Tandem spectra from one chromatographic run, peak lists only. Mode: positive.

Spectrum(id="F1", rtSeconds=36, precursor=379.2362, mass=[50.9144, 105.0334, 203.0709, 204.0787, 205.0822, 222.0840, 232.0754, 233.0806, 250.0870, 355.2060], I=[8, 15, 8, 43, 8, 18, 100, 23, 60, 9])

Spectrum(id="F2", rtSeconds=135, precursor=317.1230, mass=[152.0466, 167.0422, 167.0687, 170.0585, 178.0613, 182.0576, 183.0621, 194.0572, 197.0810, 204.0777], I=[22, 24, 22, 22, 29, 100, 22, 68, 55, 20])

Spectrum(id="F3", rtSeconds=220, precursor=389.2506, mass=[127.0721, 149.0229, 165.1281, 205.0879, 213.0114, 217.0853, 219.1470, 234.0467, 262.9598, 389.2493], I=[6, 16, 9, 7, 6, 6, 6, 6, 6, 100])

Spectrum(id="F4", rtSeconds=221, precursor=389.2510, mass=[83.0898, 204.0995, 211.0917, 250.0721, 261.0686, 261.9242, 334.8850, 365.1646, 387.2301, 389.2506], I=[9, 7, 7, 8, 9, 9, 7, 8, 22, 100])

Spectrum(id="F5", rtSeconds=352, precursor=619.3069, mass=[266.9307, 393.9689, 395.9647, 455.9922, 475.9948, 477.9886, 499.3685, 540.0096, 558.0144, 619.3093], I=[16, 16, 17, 16, 22, 27, 17, 45, 32, 100])

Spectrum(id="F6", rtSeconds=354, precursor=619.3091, mass=[102.0048, 267.9388, 269.9371, 289.9461, 367.1960, 475.9917, 477.9919, 540.0065, 558.0164, 619.3140], I=[23, 19, 20, 18, 18, 30, 37, 100, 61, 92])

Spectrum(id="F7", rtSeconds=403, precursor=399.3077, mass=[99.0815, 147.1192, 152.9527, 158.9759, 167.0995, 242.1375, 283.2604, 296.2965, 311.2904, 399.3094], I=[7, 6, 6, 6, 6, 6, 7, 17, 7, 100])

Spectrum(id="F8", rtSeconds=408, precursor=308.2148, mass=[91.0504, 121.0132, 153.0033, 155.0196, 156.0185, 156.9998, 161.0962, 171.0140, 172.0150, 173.0015], I=[14, 20, 14, 62, 12, 13, 31, 100, 16, 14])

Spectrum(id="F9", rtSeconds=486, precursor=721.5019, mass=[115.0753, 177.1115, 184.0748, 283.2627, 284.2770, 311.2945, 312.2980, 313.2995, 645.7070, 719.4608], I=[17, 20, 30, 38, 12, 100, 48, 12, 11, 12])

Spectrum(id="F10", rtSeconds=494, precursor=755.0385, mass=[89.0608, 117.0901, 133.0884, 233.1712, 283.2630, 284.2700, 311.2939, 312.2988, 505.2600, 686.4403], I=[24, 19, 15, 14, 41, 24, 100, 48, 14, 15])

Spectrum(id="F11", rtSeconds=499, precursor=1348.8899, mass=[663.4512, 664.4483, 665.4553, 685.4355, 686.4385, 687.4401, 688.4438, 703.4502, 704.4456, 876.1273], I=[3, 6, 5, 100, 42, 14, 2, 3, 2, 2])

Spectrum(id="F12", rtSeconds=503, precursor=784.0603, mass=[117.0913, 124.0876, 125.0853, 175.1342, 184.0733, 233.1727, 283.2662, 291.2149, 311.2943, 312.2960], I=[14, 76, 14, 22, 16, 16, 38, 16, 100, 29])

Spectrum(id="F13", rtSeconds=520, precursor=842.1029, mass=[117.0913, 175.1330, 227.2016, 233.1775, 284.2657, 311.2929, 312.2987, 313.1994, 559.5206, 839.5753], I=[25, 32, 22, 40, 31, 100, 32, 19, 28, 19])

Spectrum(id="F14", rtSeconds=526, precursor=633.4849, mass=[107.0868, 139.0812, 161.1289, 211.0938, 221.1210, 231.1314, 281.2490, 312.3024, 319.1564, 633.4866], I=[10, 8, 12, 100, 8, 8, 8, 8, 8, 41])

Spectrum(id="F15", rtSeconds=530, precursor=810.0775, mass=[87.0438, 99.0821, 117.0891, 145.0849, 203.1273, 283.2628, 284.2673, 311.2944, 312.3001, 807.5753], I=[28, 17, 16, 14, 24, 100, 37, 83, 17, 16])

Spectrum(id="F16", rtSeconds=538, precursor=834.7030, mass=[87.0427, 133.0830, 183.2119, 283.2599, 309.2791, 310.2820, 311.2946, 312.3000, 353.3086, 834.6987], I=[11, 7, 8, 12, 100, 25, 26, 5, 9, 10])

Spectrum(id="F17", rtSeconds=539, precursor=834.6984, mass=[95.0873, 133.0846, 273.2569, 283.2625, 309.2777, 310.2811, 311.2935, 377.2155, 832.6319, 834.7017], I=[6, 9, 7, 6, 100, 18, 28, 6, 7, 14])

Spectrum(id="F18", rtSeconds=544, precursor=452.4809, mass=[135.1172, 200.2004, 228.2303, 233.1123, 256.2644, 283.1213, 322.1765, 325.1896, 393.2002, 452.4808], I=[8, 19, 13, 8, 14, 7, 9, 8, 8, 100])

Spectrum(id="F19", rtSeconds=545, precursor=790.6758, mass=[163.1508, 223.1353, 309.2780, 310.2832, 311.1511, 311.2933, 312.2989, 621.4519, 622.4371, 787.5809], I=[5, 6, 100, 14, 5, 19, 5, 15, 8, 10])

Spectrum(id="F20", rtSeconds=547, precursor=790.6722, mass=[283.2641, 309.2780, 310.2810, 311.2929, 312.2949, 369.1822, 441.3528, 450.3381, 788.5817, 790.6722], I=[6, 100, 26, 22, 7, 5, 5, 4, 6, 10])

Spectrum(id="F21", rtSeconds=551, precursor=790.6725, mass=[157.1231, 235.1311, 283.2617, 309.2787, 310.2846, 311.2870, 335.2169, 671.4467, 787.5688, 790.6802], I=[6, 6, 8, 100, 25, 13, 5, 6, 9, 8])

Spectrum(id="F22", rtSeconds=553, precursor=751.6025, mass=[227.1949, 267.1550, 310.2838, 311.2907, 361.1645, 433.0667, 443.2739, 749.5528, 749.5922, 751.6028], I=[8, 7, 15, 12, 6, 7, 8, 7, 8, 100])

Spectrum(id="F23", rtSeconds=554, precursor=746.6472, mass=[133.0836, 309.2784, 310.2811, 311.2925, 312.3047, 351.2206, 397.3833, 489.3150, 744.5448, 746.6484], I=[6, 100, 30, 8, 4, 7, 4, 5, 6, 4])

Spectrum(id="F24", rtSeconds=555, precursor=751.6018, mass=[227.1938, 263.1563, 309.2791, 310.2851, 311.2953, 427.1642, 469.2927, 748.6556, 749.6204, 751.6054], I=[12, 7, 9, 16, 8, 6, 8, 7, 8, 100])

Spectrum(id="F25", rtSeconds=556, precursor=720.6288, mass=[204.1816, 283.2631, 284.2641, 321.0901, 325.2680, 344.2307, 437.3076, 717.5485, 718.5247, 720.6331], I=[6, 100, 29, 6, 6, 6, 6, 10, 6, 6])

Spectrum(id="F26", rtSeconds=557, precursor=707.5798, mass=[97.0993, 123.0431, 127.0739, 211.0929, 227.2004, 309.2802, 310.2823, 311.2944, 705.5228, 707.5812], I=[9, 9, 9, 15, 13, 11, 12, 20, 10, 100])

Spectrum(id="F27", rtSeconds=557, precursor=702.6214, mass=[309.2788, 310.2809, 361.2030, 361.2339, 417.2279, 442.3625, 613.5543, 646.4918, 685.6093, 699.5659], I=[100, 29, 6, 9, 7, 7, 6, 6, 6, 8])

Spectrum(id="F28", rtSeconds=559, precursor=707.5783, mass=[119.0840, 165.0928, 227.2038, 309.2772, 310.2818, 311.2881, 379.2498, 704.5533, 705.5083, 707.5790], I=[7, 5, 11, 8, 13, 9, 5, 6, 8, 100])

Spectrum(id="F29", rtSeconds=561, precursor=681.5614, mass=[216.9203, 239.0955, 267.1220, 283.2627, 284.2683, 317.1630, 325.1685, 401.2319, 551.3224, 681.5622], I=[5, 6, 6, 9, 7, 7, 6, 15, 5, 100])

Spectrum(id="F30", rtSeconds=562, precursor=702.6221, mass=[89.0624, 133.0875, 177.1135, 309.1361, 309.2791, 310.2821, 311.2905, 361.2350, 377.3048, 699.5480], I=[6, 5, 5, 5, 100, 21, 5, 17, 5, 5])

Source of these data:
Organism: Homo sapiens
Instrument: maXis
Material: axilla skin swab
Clinical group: transplant recipients, chronic illness
Method: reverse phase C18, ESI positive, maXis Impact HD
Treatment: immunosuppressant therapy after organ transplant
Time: lab visit
Extract: methanol 100%
Side: Right
Title: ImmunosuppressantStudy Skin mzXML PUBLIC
